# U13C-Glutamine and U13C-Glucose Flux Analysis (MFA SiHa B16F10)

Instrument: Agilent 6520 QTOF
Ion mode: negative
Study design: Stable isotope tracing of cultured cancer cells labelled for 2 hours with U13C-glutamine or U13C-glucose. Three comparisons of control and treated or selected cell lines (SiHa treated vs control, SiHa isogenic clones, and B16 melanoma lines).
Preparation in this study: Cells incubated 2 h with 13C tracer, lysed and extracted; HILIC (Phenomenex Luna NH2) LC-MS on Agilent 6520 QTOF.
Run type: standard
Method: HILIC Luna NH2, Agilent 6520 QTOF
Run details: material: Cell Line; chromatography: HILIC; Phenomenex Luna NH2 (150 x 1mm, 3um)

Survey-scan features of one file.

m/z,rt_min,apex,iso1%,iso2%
315.254,27.18,2.1e3,-,-
275.107,27.18,1.9e3,-,-
459.307,27.21,2.6e3,-,-
174.059,27.23,3.0e3,-,-
325.032,27.23,2.2e3,-,-
271.101,27.25,4.7e4,19,6
211.080,27.25,4.5e4,17,7
289.058,27.25,1.6e4,25,11
93.036,27.26,2.1e4,9,-
449.289,27.26,3.9e3,-,-
59.015,27.28,2.7e4,-,-
432.265,27.28,2.4e3,-,-
435.279,27.28,1.9e3,-,-
475.303,27.31,2.6e3,46,42
390.252,27.31,2.0e3,-,-
448.269,27.31,1.9e3,-,-
199.171,27.31,1.8e3,-,-
227.202,27.35,9.7e3,-,-
447.275,27.35,3.2e3,-,-
406.244,27.35,1.9e3,-,-
304.169,27.36,1.9e3,-,-
265.148,27.38,1.0e5,14,6
433.294,27.38,5.0e3,-,-
517.091,27.38,3.8e3,33,-
439.113,27.40,7.4e3,31,-
345.117,27.43,7.1e3,31,-
241.217,27.43,3.7e3,-,-
255.233,27.43,3.6e3,-,-
279.163,27.43,2.4e3,-,-
285.098,27.46,3.0e4,24,11
519.109,27.58,4.1e3,43,-
283.264,27.60,4.2e3,-,-
192.070,27.61,2.2e3,-,-
432.264,27.61,1.9e3,-,-
521.108,27.66,2.1e3,39,24
544.102,27.71,3.9e3,-,-
545.101,27.73,2.3e3,-,-
359.117,27.75,6.2e3,-,-
543.100,27.76,8.2e3,-,-
427.139,27.78,2.6e3,-,-
360.122,27.80,2.1e3,-,-
405.156,27.81,1.7e5,32,13
465.171,27.81,3.5e4,35,15
311.115,27.81,2.1e3,34,-
441.132,27.83,3.8e4,36,46
271.101,27.98,2.6e3,-,-
479.174,28.15,8.9e3,43,21
517.089,28.15,2.2e3,-,-
465.154,28.16,3.0e3,-,-
515.151,28.16,2.4e3,-,-
275.106,28.16,2.0e3,-,-
194.905,28.18,4.3e3,-,-
286.912,28.25,5.8e3,-,-
534.809,28.26,4.1e3,-,-
264.007,28.30,1.9e3,-,-
267.147,28.35,2.7e3,-,-
176.045,28.43,3.5e3,-,-
436.969,28.43,2.4e3,-,-
194.905,28.45,3.2e3,-,-
409.244,28.55,4.1e3,-,-
289.062,28.58,1.8e3,-,-
331.268,28.61,2.9e4,-,-
553.194,28.61,2.1e3,-,-
966.000,28.65,3.5e3,-,-
332.270,28.66,7.2e3,-,-
333.268,28.68,2.4e3,-,-
367.244,28.70,3.0e3,-,-
391.289,28.71,2.6e4,31,9
602.236,28.71,1.9e3,-,-
635.208,28.73,8.0e3,50,-
599.231,28.75,2.2e4,-,-
638.208,28.75,2.2e3,-,-
600.234,28.80,1.1e4,49,-
637.207,28.80,4.7e3,-,-
476.840,28.80,2.9e3,-,-
473.846,28.81,2.7e3,-,-
659.198,28.86,3.2e3,54,-
288.909,28.86,2.7e3,-,-
475.842,28.93,3.5e3,-,-
398.863,28.93,2.8e3,-,-
456.832,28.98,3.4e3,-,-
285.099,28.98,2.8e3,-,-
210.931,29.03,2.7e3,-,-
535.809,29.06,2.0e3,-,-
397.865,29.08,3.5e3,-,-
289.058,29.08,1.9e3,-,-
210.931,29.15,2.3e3,-,-
285.094,29.20,3.0e3,-,-
194.934,29.25,2.0e3,-,-
414.872,29.30,3.1e3,-,-
119.036,29.33,1.9e4,-,-
474.842,29.33,8.8e3,-,-
211.077,29.33,1.9e3,-,-
966.997,29.48,3.7e3,-,-
956.974,29.48,2.3e3,-,-
982.998,29.48,2.1e3,-,-
275.106,29.50,2.0e3,-,-
396.865,29.53,1.1e4,-,-
208.934,29.53,5.4e3,-,-
390.311,29.60,5.9e3,-,-
208.071,29.61,2.1e3,-,-
247.046,29.61,2.0e3,-,-
285.098,29.65,2.7e3,-,-
389.309,29.68,2.0e4,-,-
395.868,29.68,3.1e3,-,-
330.291,29.70,2.2e3,-,-
996.010,29.71,5.7e3,-,-
329.288,29.75,8.6e3,-,-
210.931,29.75,2.6e3,-,-
211.078,29.75,2.0e3,-,-
957.969,29.80,3.7e3,-,-
705.991,29.80,2.3e3,-,-
271.100,29.83,2.9e3,-,-
247.046,29.85,2.1e3,-,-
417.072,29.86,5.3e3,26,-
435.084,29.86,2.2e3,-,-
806.988,29.86,2.1e3,-,-
248.972,29.88,6.4e3,-,-
285.097,29.91,2.7e3,-,-
1040.038,29.93,5.3e3,-,-
207.069,29.98,1.1e4,-,-
289.062,29.98,2.0e3,-,-
193.055,29.98,1.9e3,-,-
285.102,30.01,2.8e3,-,-
395.874,30.01,2.7e3,-,-
310.907,30.01,2.4e3,-,-
136.942,30.03,4.9e3,-,-
271.106,30.03,2.8e3,-,-
232.933,30.05,1.1e4,-,-
227.210,30.05,2.2e3,-,-
248.981,30.06,5.8e3,-,-
210.940,30.06,2.3e3,-,-
336.907,30.08,9.6e3,23,-
263.014,30.08,6.8e3,-,-
331.276,30.08,6.2e3,-,-
136.945,30.08,5.1e3,-,-
286.920,30.08,4.6e3,-,-
176.053,30.08,3.1e3,-,-
397.874,30.08,2.8e3,-,-
285.107,30.08,2.6e3,-,-
392.299,30.08,2.1e3,-,-
793.309,30.10,3.5e3,-,-
352.867,30.10,2.4e3,-,-
234.930,30.10,2.2e3,-,-
154.956,30.11,2.0e4,-,-
208.941,30.11,5.0e3,-,-
59.021,30.11,2.9e3,-,-
412.833,30.11,2.4e3,-,-
292.891,30.16,5.8e3,-,-
397.867,30.18,2.9e3,-,-
389.309,30.18,2.3e3,-,-
227.203,30.18,2.1e3,-,-
174.955,30.20,3.2e3,-,-
310.901,30.21,2.8e3,31,-
412.824,30.21,2.6e3,-,-
337.898,30.21,2.5e3,-,-
794.311,30.23,2.4e3,-,-
396.864,30.26,9.4e3,-,-
370.868,30.26,2.0e3,-,-
146.027,30.26,1.9e3,-,-
283.268,30.26,1.8e3,-,-
474.842,30.28,8.5e3,-,-
266.151,30.28,2.6e3,-,-
227.201,30.30,2.2e3,-,-
288.909,30.35,2.3e3,-,-
174.058,30.38,1.9e3,-,-
234.922,30.40,1.9e3,-,-
397.864,30.43,3.3e3,-,-
398.862,30.45,2.5e3,-,-
247.045,30.46,2.2e3,-,-
395.868,30.48,2.5e3,-,-
289.060,30.51,2.1e3,-,-
414.873,30.58,2.6e3,-,-
335.901,30.60,2.5e3,-,-
233.046,30.86,1.9e3,-,-
406.159,30.88,2.1e3,-,-
289.058,31.08,2.0e3,-,-
211.078,31.21,2.2e3,-,-
194.936,31.21,2.0e3,-,-
289.059,31.33,2.3e3,-,-
210.931,31.36,2.7e3,-,-
233.045,31.66,1.9e3,-,-
283.264,32.00,2.1e3,-,-
417.073,32.25,6.3e3,28,-
435.082,32.25,2.5e3,29,-
266.151,32.31,1.9e3,-,-
247.046,32.38,2.4e3,-,-
406.158,32.40,2.1e3,-,-
247.045,32.70,2.7e3,-,-
247.045,33.18,2.9e3,-,-
211.077,33.45,2.0e3,-,-
247.047,33.56,2.3e3,-,-
211.077,33.61,1.8e3,-,-
194.936,33.95,2.0e3,-,-
247.045,34.05,3.0e3,-,-
208.070,34.18,2.2e3,-,-
417.072,34.78,8.1e3,26,-
435.081,34.78,3.4e3,21,-
